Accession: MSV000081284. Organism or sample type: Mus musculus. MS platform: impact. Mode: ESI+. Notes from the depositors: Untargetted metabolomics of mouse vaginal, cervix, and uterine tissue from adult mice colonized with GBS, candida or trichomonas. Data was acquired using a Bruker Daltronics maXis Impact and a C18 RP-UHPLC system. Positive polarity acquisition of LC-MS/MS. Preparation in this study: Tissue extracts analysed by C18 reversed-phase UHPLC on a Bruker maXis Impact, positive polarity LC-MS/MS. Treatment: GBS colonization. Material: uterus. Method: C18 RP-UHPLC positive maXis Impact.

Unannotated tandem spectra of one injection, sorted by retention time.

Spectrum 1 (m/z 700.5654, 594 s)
# vs over 60%
264.2647
# m 5 to 25%
184.0708; 252.2650; 265.2684; 282.2750; 502.4917; 520.5023; 521.5089; 682.5534; 683.5565
# w up to 5%
253.2657; 256.2596; 266.2719; 283.2773; 311.2876; 312.2952; 503.4954; 504.5055; 697.4993; 698.4977; 700.5751

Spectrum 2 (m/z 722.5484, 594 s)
# vs over 60%
722.5482
# m 5 to 25%
184.0704; 578.5158
# w up to 5%
89.0613; 185.0695; 226.9513; 311.2896; 560.4926; 577.5149; 579.5162; 664.4655; 719.4932; 719.9869; 720.4997

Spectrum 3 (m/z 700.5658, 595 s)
# vs over 60%
264.2649
# m 5 to 25%
184.0710; 252.2650; 265.2689; 282.2765; 502.4926; 520.5018; 682.5534; 697.4948
# w up to 5%
256.2616; 266.2726; 283.2780; 311.2915; 312.2973; 490.4911; 503.4947; 521.5057; 683.5594; 698.5038

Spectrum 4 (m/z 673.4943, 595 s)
# vs over 60%
671.4796; 673.4946
# m 5 to 25%
333.1966
# w up to 5%
335.2150; 339.2845; 389.2274; 391.2377; 648.7623; 649.0990; 671.3748

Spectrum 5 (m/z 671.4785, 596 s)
# vs over 60%
671.4803
# m 5 to 25%
333.1990; 389.2283
# w up to 5%
335.2163; 339.2883; 359.2127; 390.2323; 391.2384; 648.7699; 649.0912; 668.4796; 669.4182; 669.4824

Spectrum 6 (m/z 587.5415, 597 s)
# vs over 60%
587.5423
# m 5 to 25%
585.3890; 585.7228
# w up to 5%
558.0097; 585.4778

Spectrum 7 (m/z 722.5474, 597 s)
# vs over 60%
184.0710; 722.5477
# s 25 to 60%
578.5174
# m 5 to 25%
185.0753; 577.5120; 579.5090; 719.4830; 719.9981; 720.4847; 720.5524
# w up to 5%
397.2664; 698.1340

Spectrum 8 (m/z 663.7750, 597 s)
# vs over 60%
663.7736
# m 5 to 25%
158.9645; 661.4951
# w up to 5%
226.9461; 660.6760

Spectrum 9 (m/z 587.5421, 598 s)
# vs over 60%
587.5433
# m 5 to 25%
585.3857; 585.7220
# w up to 5%
158.9646; 585.4787

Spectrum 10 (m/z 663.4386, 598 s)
# vs over 60%
663.4337
# m 5 to 25%
158.9605; 226.9478; 311.2914; 339.2868; 660.3984; 660.4827; 660.9240; 661.4677

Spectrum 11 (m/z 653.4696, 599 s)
# vs over 60%
653.4687
# m 5 to 25%
317.2033
# w up to 5%
145.0989; 318.2111; 373.2297; 374.2317; 634.0854; 634.4236; 649.7640; 650.1074; 650.4253; 651.4220

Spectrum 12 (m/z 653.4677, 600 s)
# vs over 60%
653.4687
# m 5 to 25%
317.2045; 373.2332
# w up to 5%
311.2873; 318.2050; 374.2353; 634.0948; 634.4183; 650.0942; 650.7430; 651.4135

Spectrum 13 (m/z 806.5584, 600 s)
# vs over 60%
146.9797; 184.0698; 806.5562
# s 25 to 60%
601.5131; 623.4958; 625.5067; 747.4835; 749.4997
# m 5 to 25%
86.0976; 164.9900; 602.5170; 603.5270; 604.5297; 621.4778; 622.4826; 624.4987; 626.5139; 745.4732; 748.4882; 750.5026; 804.5466; 804.8625
# w up to 5%
147.9828; 185.0702; 263.2367; 465.2281; 467.2504; 599.4977; 627.5113; 648.4997; 746.4769; 751.5015; 780.5480; 803.5457

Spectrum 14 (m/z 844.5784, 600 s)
# vs over 60%
844.5734
# s 25 to 60%
184.0701
# m 5 to 25%
780.5443; 789.4937
# w up to 5%
86.0964; 146.9784; 185.0743; 505.3314; 621.4166; 625.5226; 663.4846; 665.5081; 721.4700; 723.4744; 781.5374; 782.5095; 782.5582; 787.4797; 824.5666; 841.5856; 842.5640

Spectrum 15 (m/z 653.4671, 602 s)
# vs over 60%
653.4689
# m 5 to 25%
317.2021
# w up to 5%
318.2069; 373.2258; 634.0866; 634.4272; 649.7771; 650.0961; 650.4026; 651.4409

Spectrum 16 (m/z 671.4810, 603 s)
# vs over 60%
671.4777
# m 5 to 25%
333.1989; 668.4430; 669.4594; 669.9645
# w up to 5%
226.9482; 265.9602; 311.2852; 339.2852; 389.2195; 668.1031; 668.1810; 668.6998; 668.7694

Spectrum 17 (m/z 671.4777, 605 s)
# vs over 60%
671.4803
# m 5 to 25%
333.1985; 389.2224; 668.1093; 668.4413; 668.7771; 669.1136; 669.4625; 669.9610
# w up to 5%
311.2941; 334.2023; 390.2242; 533.3686; 668.1786; 668.5957; 668.6760

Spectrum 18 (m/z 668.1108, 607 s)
# vs over 60%
668.1091
# m 5 to 25%
158.9611; 226.9465; 311.2958; 333.1918; 389.2242; 665.4370

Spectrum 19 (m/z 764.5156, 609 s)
# vs over 60%
184.0704; 623.4980
# s 25 to 60%
624.4994
# m 5 to 25%
164.0066; 185.0742; 239.2332; 341.3036; 603.5256; 625.5069; 627.5312; 723.4936; 760.8358; 761.1691; 761.5061; 761.5735; 761.8375; 762.4897
# w up to 5%
86.0971; 91.0531; 105.0670; 109.1006; 120.9644; 124.9980; 131.0833; 133.0960; 143.0841; 159.1187; 186.0748; 201.1600; 226.9506; 313.2654; 354.2771; 385.2726; 626.5103; 760.5721; 762.1758

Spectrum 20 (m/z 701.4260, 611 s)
# vs over 60%
701.4248
# m 5 to 25%
184.0725; 226.9472; 697.7957; 698.1271; 698.4623; 699.5145
# w up to 5%
146.9816; 311.2944; 631.4861; 653.4372; 698.5654; 698.8065; 699.1243; 699.4033; 699.4554

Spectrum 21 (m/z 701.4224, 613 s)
# vs over 60%
699.5112; 701.4252
# s 25 to 60%
184.0688
# m 5 to 25%
226.9470; 311.2874; 359.2105; 631.4835; 697.7876; 698.1094; 698.4733; 698.5596; 698.8008; 699.4506

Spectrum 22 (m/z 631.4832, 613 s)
# vs over 60%
631.4836
# s 25 to 60%
629.4664
# m 5 to 25%
319.2237; 375.2495; 628.4413
# w up to 5%
158.9625; 226.9449; 291.1926; 376.2481; 629.0926

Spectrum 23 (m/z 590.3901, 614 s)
# vs over 60%
587.5415
# s 25 to 60%
588.5477; 590.3929

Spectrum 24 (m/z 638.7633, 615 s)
# vs over 60%
638.7557
# m 5 to 25%
265.9559; 283.2585; 635.4147
# w up to 5%
129.9857

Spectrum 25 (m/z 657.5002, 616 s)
# vs over 60%
655.4836; 657.5015
# m 5 to 25%
319.2218; 320.2245; 375.2451; 653.7698; 654.1055; 654.4356
# w up to 5%
337.2687; 339.2888; 376.2392; 654.7787

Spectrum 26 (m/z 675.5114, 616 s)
# vs over 60%
675.5105
# m 5 to 25%
184.0699; 335.2200; 391.2342; 654.1061; 673.4967
# w up to 5%
653.7615; 673.5670

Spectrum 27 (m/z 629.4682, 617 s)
# vs over 60%
629.4700
# w up to 5%
90.9755; 158.9599; 255.2269; 283.2533; 313.2729; 317.2045; 373.2290; 375.2456; 626.5697; 627.5244

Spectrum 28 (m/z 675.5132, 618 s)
# vs over 60%
675.5084
# s 25 to 60%
673.4930
# m 5 to 25%
184.0693; 335.2154; 391.2373; 653.7688
# w up to 5%
226.9491; 265.9591

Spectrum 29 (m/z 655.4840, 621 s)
# vs over 60%
655.4840
# m 5 to 25%
317.2044; 653.7729
# w up to 5%
226.9475; 318.2076; 319.2167; 320.2228; 339.2833; 373.2336; 374.2362; 653.4420

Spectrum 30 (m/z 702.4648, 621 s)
# vs over 60%
699.4070; 699.5062; 702.4678
# s 25 to 60%
700.4125; 700.5189
# m 5 to 25%
158.9645; 184.0711; 226.9476; 359.2126; 415.2392; 698.9809; 699.3040
